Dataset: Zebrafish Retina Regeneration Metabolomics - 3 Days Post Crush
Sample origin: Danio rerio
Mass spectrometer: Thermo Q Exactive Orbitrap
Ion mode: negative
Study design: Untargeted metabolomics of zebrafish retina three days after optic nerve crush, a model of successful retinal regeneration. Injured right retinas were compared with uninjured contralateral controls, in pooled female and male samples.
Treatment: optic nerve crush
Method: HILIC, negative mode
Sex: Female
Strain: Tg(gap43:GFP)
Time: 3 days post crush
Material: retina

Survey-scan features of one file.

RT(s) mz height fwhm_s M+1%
5 117.932 1.3e5 12 -
8 84.008 1.6e6 15 -
12 132.923 7.7e5 5 -
12 147.029 2.0e5 25 -
13 136.891 6.8e5 12 -
15 101.060 2.2e6 13 -
15 136.891 7.2e5 3 -
15 132.923 7.1e5 7 -
15 134.046 5.4e5 9 -
21 84.008 1.5e6 5 -
24 99.925 9.1e5 8 -
26 143.107 1.7e6 8 -
28 134.046 5.3e5 14 -
29 101.060 1.9e6 19 -
29 84.008 1.4e6 10 -
29 132.923 6.8e5 9 -
29 136.891 5.8e5 8 -
29 116.929 3.6e5 15 -
32 148.952 1.9e6 4 -
32 86.006 1.8e6 4 -
32 99.925 8.9e5 6 -
32 245.013 4.9e5 3 -
32 100.945 4.6e5 4 -
32 302.035 2.7e5 3 -
32 147.029 1.7e5 12 -
32 158.943 1.2e5 17 -
33 239.068 1.1e6 3 -
33 200.002 6.9e5 3 -
34 365.165 6.2e5 4 -
34 365.074 4.7e5 3 -
34 237.117 4.7e5 4 -
34 323.107 2.6e5 3 -
34 309.175 2.6e5 4 -
35 172.940 1.6e6 5 -
35 114.023 9.2e5 4 -
35 209.085 8.2e5 3 -
35 230.941 7.3e5 3 -
35 286.968 3.5e5 3 -
35 172.018 2.5e5 4 -
35 243.068 2.0e5 4 -
35 368.971 1.8e5 3 -
35 155.873 1.4e5 6 -
35 234.820 1.2e5 6 -
36 213.964 1.8e6 3 -
36 325.185 1.8e6 4 18
36 279.128 6.8e5 4 -
36 339.201 6.0e5 4 -
36 162.902 4.7e5 3 -
36 233.085 3.3e5 3 -
36 174.936 1.5e5 4 -
36 96.959 1.2e5 23 -
37 114.933 2.1e6 14 -
37 84.008 1.1e6 6 -
37 99.925 7.3e5 20 -
37 182.988 7.2e5 21 -
37 132.923 5.4e5 16 -
38 217.052 1.8e5 6 -
39 236.096 1.9e6 3 -
39 133.991 1.3e6 3 -
39 194.988 1.1e6 4 -
39 211.134 3.6e5 9 -
39 170.944 2.4e5 4 -
39 171.019 1.9e5 85 -
39 789.548 1.9e5 9 -
40 239.060 2.2e6 6 -
40 152.977 2.1e6 3 -
40 434.267 1.6e6 3 23
40 374.246 1.6e6 4 -
40 69.998 9.9e5 4 -
40 198.002 5.4e5 5 -
40 341.967 5.0e5 4 -
40 240.059 2.9e5 7 -
40 241.056 2.8e5 5 -
40 91.879 2.1e5 4 -
40 87.727 2.0e5 6 -
40 254.961 1.9e5 7 -
40 87.726 1.9e5 9 -
40 87.723 1.9e5 6 -
40 789.529 1.5e5 8 -
41 242.059 1.6e6 3 -
41 297.048 1.5e6 4 -
41 417.323 1.4e6 4 27
41 169.086 1.3e6 6 -
41 389.292 1.3e6 5 -
41 211.097 1.0e6 6 -
41 181.991 1.0e6 4 -
41 239.129 9.0e5 6 -
41 119.975 8.7e5 5 -
41 197.118 7.3e5 5 -
41 237.080 5.4e5 3 -
41 198.064 4.5e5 3 -
41 133.052 3.8e5 5 -
41 319.086 3.0e5 3 -
41 179.071 3.0e5 4 -
41 315.059 2.4e5 3 -
41 393.279 2.2e5 8 -
41 87.724 1.7e5 6 -
41 152.035 1.6e5 10 -
41 87.729 1.2e5 9 -
42 283.265 2.0e6 6 20
42 151.039 1.5e6 5 -
42 379.115 1.5e6 4 -
42 277.218 1.4e6 3 -
42 84.008 1.2e6 4 -
42 281.249 1.2e6 4 -
42 158.060 8.6e5 6 -
42 138.019 8.5e5 5 -
42 135.044 8.2e5 7 -
42 208.086 8.2e5 5 -
42 150.001 6.6e5 7 -
42 227.202 5.6e5 5 -
42 167.037 4.5e5 6 -
42 325.120 4.4e5 3 -
42 276.125 3.5e5 6 -
42 80.916 3.4e5 6 -
42 351.222 2.6e5 8 -
42 168.030 2.2e5 8 -
44 180.066 2.2e6 4 -
44 118.926 1.2e6 12 -
44 224.028 8.2e5 5 -
44 129.055 6.4e5 20 -
44 197.082 5.3e5 4 -
44 79.956 4.0e5 4 -
44 222.077 3.6e5 5 -
44 155.071 3.2e5 8 -
44 273.135 2.7e5 4 -
44 277.181 2.4e5 4 -
45 229.108 1.8e6 3 -
45 163.032 1.7e6 4 -
45 172.040 1.2e6 4 -
45 284.954 8.7e5 3 -
45 174.056 7.2e5 4 -
45 114.001 4.9e5 3 -
45 127.039 4.4e5 4 -
45 157.050 4.1e5 4 -
45 276.088 3.9e5 4 -
45 311.223 3.5e5 5 -
45 219.060 2.8e5 5 -
45 201.077 1.9e5 4 -
45 269.213 1.8e5 5 -
45 262.073 1.8e5 6 -
45 99.044 1.5e5 5 -
45 136.051 1.3e5 16 -
45 115.948 1.3e5 12 -
45 167.071 1.3e5 10 -
45 297.244 1.2e5 4 -
45 181.087 1.1e5 9 -
45 191.107 1.1e5 7 -
46 165.029 2.3e6 3 -
46 210.883 1.3e6 3 -
46 137.024 9.6e5 4 -
46 196.025 8.6e5 4 -
46 145.050 5.4e5 23 -
46 245.103 4.7e5 3 -
46 167.107 3.0e5 6 -
46 257.176 1.9e5 5 -
46 181.050 1.8e5 4 -
46 271.228 1.6e5 3 -
47 357.095 5.3e5 4 -
47 199.134 4.7e5 7 -
47 135.056 4.5e5 3 -
47 117.918 1.2e5 8 -
48 130.943 1.3e6 7 -
48 290.969 6.1e5 9 -
48 424.199 4.9e5 3 -
48 201.113 4.0e5 4 -
48 124.983 3.9e5 5 -
48 437.241 2.6e5 7 -
48 113.925 2.1e5 8 -
48 177.908 2.0e5 6 -
48 131.943 1.6e5 6 -
48 388.116 1.3e5 6 -
49 263.024 2.2e6 4 -
49 162.913 1.5e6 8 10
49 236.005 1.4e6 5 -
49 177.092 9.0e5 4 -
49 153.091 8.3e5 3 -
49 159.919 7.2e5 8 -
49 309.171 6.4e5 4 -
49 311.187 6.0e5 4 -
49 255.088 4.8e5 4 -
49 116.920 4.7e5 8 -
49 185.118 4.6e5 7 -
49 359.224 4.4e5 4 -
49 253.145 4.2e5 4 -
49 163.911 4.2e5 10 -
49 154.014 3.5e5 3 -
49 233.030 2.0e5 13 -
49 193.087 2.0e5 10 -
49 241.145 1.6e5 9 -
49 350.110 1.1e5 6 -
50 221.082 1.2e6 5 -
50 115.075 1.0e6 35 -
50 270.208 9.5e5 3 -
50 201.149 7.7e5 3 -
50 211.097 7.7e5 4 -
50 192.992 7.5e5 3 -
50 329.234 6.0e5 3 -
50 129.996 5.9e5 4 -
50 155.107 5.4e5 5 -
50 135.044 5.1e5 5 -
50 227.041 4.4e5 4 -
50 159.066 4.2e5 8 -
50 209.118 3.9e5 4 -
50 183.102 3.9e5 6 -
50 190.051 3.2e5 4 -
50 102.001 2.7e5 4 -
50 438.214 2.0e5 5 -
50 223.134 2.0e5 12 -
50 375.218 2.0e5 6 -
50 227.129 1.7e5 6 -
50 279.161 1.7e5 6 -
50 173.081 1.7e5 7 -
50 169.017 1.4e5 5 -
50 257.140 1.4e5 5 -
51 167.020 1.8e6 4 -
51 243.900 1.4e6 8 -
51 244.897 1.2e6 8 -
51 187.134 9.1e5 4 -
51 187.048 6.5e5 9 -
51 245.895 5.6e5 15 -
51 125.096 2.9e5 5 -
51 199.097 2.8e5 9 -
51 203.032 2.6e5 3 -
51 198.904 2.5e5 12 -
51 217.017 2.2e5 4 -
51 529.285 2.1e5 6 -
51 120.019 2.1e5 10 -
51 168.019 1.9e5 4 -
51 230.987 1.9e5 5 -
51 96.008 1.4e5 10 -
51 248.041 1.4e5 9 -
51 327.182 1.1e5 7 -
52 125.035 2.2e6 3 -
52 173.118 1.7e6 5 -
52 169.086 9.2e5 8 -
52 331.029 6.2e5 7 -
52 135.987 4.6e5 5 -
52 149.024 3.8e5 4 -
52 218.969 3.3e5 3 -
52 233.917 3.0e5 6 -
52 182.045 2.7e5 5 -
52 454.209 1.7e5 7 -
53 157.086 1.0e6 7 8
53 127.039 8.2e5 5 -
53 414.214 7.2e5 6 -
53 250.021 6.3e5 5 -
53 351.218 3.6e5 5 -
53 187.025 3.4e5 6 -
53 253.012 2.4e5 7 -
54 248.005 1.9e6 4 -
54 282.011 1.7e6 21 6
54 264.000 1.6e6 6 -
54 129.018 1.4e6 4 -
54 184.001 1.3e6 4 -
54 245.989 1.2e6 6 -
54 155.034 1.1e6 8 -
54 199.025 9.4e5 8 -
54 111.008 9.1e5 7 -
54 299.003 9.0e5 4 -
54 266.054 6.7e5 4 -
54 143.071 6.4e5 9 -
54 377.234 6.2e5 3 -
54 95.013 5.1e5 5 -
54 440.230 4.9e5 4 -
54 221.068 4.1e5 4 -
54 515.306 3.3e5 5 -
54 145.086 2.6e5 4 -
54 143.034 2.4e5 6 -
54 227.093 2.2e5 9 -
54 71.013 2.0e5 9 -
54 243.088 1.9e5 3 -
54 200.986 1.6e5 20 -
54 314.998 1.5e5 10 -
54 391.214 1.4e5 5 -
54 106.040 1.1e5 7 -
54 139.003 1.1e5 10 -
55 114.019 2.1e6 4 -
55 298.042 1.8e6 7 9
55 113.023 1.5e6 4 -
55 84.008 1.3e6 4 -
55 141.017 1.1e6 4 -
55 229.113 1.1e6 4 -
55 99.008 1.1e6 3 -
55 180.066 1.0e6 4 -
55 78.918 9.2e5 4 -
55 85.028 8.8e5 5 -
55 80.916 7.8e5 4 -
55 393.229 7.5e5 3 -
55 175.024 5.8e5 5 -
55 248.080 5.4e5 5 -
55 201.004 4.9e5 6 -
55 187.061 3.8e5 5 -
55 182.993 3.5e5 6 -
55 157.014 3.1e5 5 -
55 145.013 3.0e5 5 -
55 179.038 2.9e5 5 -
55 95.024 2.7e5 4 -
55 333.008 2.6e5 8 -
55 109.040 2.4e5 5 -
55 180.842 2.1e5 7 -
55 127.002 2.1e5 8 -
55 349.039 1.5e5 6 -
55 178.844 1.5e5 13 -
55 131.034 1.4e5 7 -
55 125.024 1.3e5 16 -
56 101.060 1.9e6 18 -
56 302.052 8.4e5 4 -
56 136.891 5.4e5 6 -
56 121.040 5.1e5 4 -
56 301.131 2.3e5 5 -
56 161.045 2.0e5 5 -
56 329.101 1.5e5 7 -
56 147.004 1.1e5 13 -
57 395.141 8.5e5 4 -
57 392.167 7.6e5 3 -
57 134.046 4.3e5 6 -
57 368.122 2.0e5 3 -
57 389.121 2.0e5 4 -
57 154.098 1.1e5 4 -
58 243.900 1.3e6 5 -
58 231.944 3.8e5 8 -
58 216.880 2.6e5 8 -
58 217.878 2.3e5 15 -
58 190.859 1.3e5 5 -
58 316.922 1.1e5 4 -
59 136.891 2.0e6 5 -
59 201.906 1.5e6 15 -
59 216.854 1.1e6 8 -
59 135.894 7.0e5 5 -
59 162.913 6.4e5 5 -
59 132.899 3.1e5 7 -
59 143.991 2.6e5 17 -
59 137.891 2.2e5 6 -
59 286.884 2.2e5 12 -
59 210.025 1.8e5 4 -
59 202.906 1.7e5 7 -
59 380.277 1.5e5 18 -
59 194.906 1.4e5 9 -
60 241.083 7.6e5 4 -
60 304.079 7.3e5 4 -
60 124.051 5.0e5 9 -
60 132.867 3.9e5 15 -
60 301.105 3.4e5 4 -
60 277.060 3.0e5 4 -
60 163.840 1.1e5 12 -
61 307.096 2.0e5 6 -
61 102.063 1.4e5 65 -
61 153.041 1.3e5 5 -
62 112.016 6.0e5 6 -
62 130.011 2.5e5 6 -
62 195.997 1.4e5 12 -
62 229.042 1.4e5 34 -
63 251.024 1.7e6 17 7
63 115.017 1.2e6 6 -
63 198.995 6.7e5 13 -
63 248.027 5.1e5 15 -
63 256.056 4.0e5 7 -
63 220.084 2.6e5 6 -
63 112.998 2.0e5 9 -
63 319.051 2.0e5 5 -
63 134.865 1.7e5 16 -
63 159.066 1.5e5 14 -
63 87.732 1.1e5 6 -
64 101.060 1.8e6 9 -
64 149.993 3.8e5 18 -
64 256.847 3.5e5 16 -
64 342.999 1.7e5 19 -
64 177.013 1.4e5 12 -
66 84.008 6.9e5 7 -
66 187.037 3.4e5 4 -
66 147.029 2.2e5 9 -
66 134.994 1.6e5 14 -
66 202.906 1.5e5 12 -
66 139.003 1.2e5 19 -
67 114.933 1.7e6 10 -
67 111.008 3.5e5 8 -
67 171.976 3.2e5 15 -
67 238.997 2.0e5 12 -
67 253.029 1.5e5 19 -
68 134.072 1.0e6 10 -
68 263.024 2.0e5 15 -
68 255.010 1.8e5 14 -
68 348.132 1.2e5 7 -
69 141.018 1.2e6 17 -
69 114.003 4.0e5 21 -
69 78.918 3.6e5 7 -
69 102.019 3.2e5 6 -
69 159.029 3.2e5 7 -
69 135.987 2.2e5 16 -
69 278.090 2.2e5 10 -
69 121.943 2.1e5 16 -
69 212.078 1.8e5 10 -
69 261.135 1.7e5 17 -
69 114.000 1.5e5 13 -
69 173.973 1.4e5 13 -
69 223.002 1.3e5 15 -
69 789.535 1.1e5 6 -
70 112.022 1.8e6 7 -
70 129.018 1.0e6 10 -
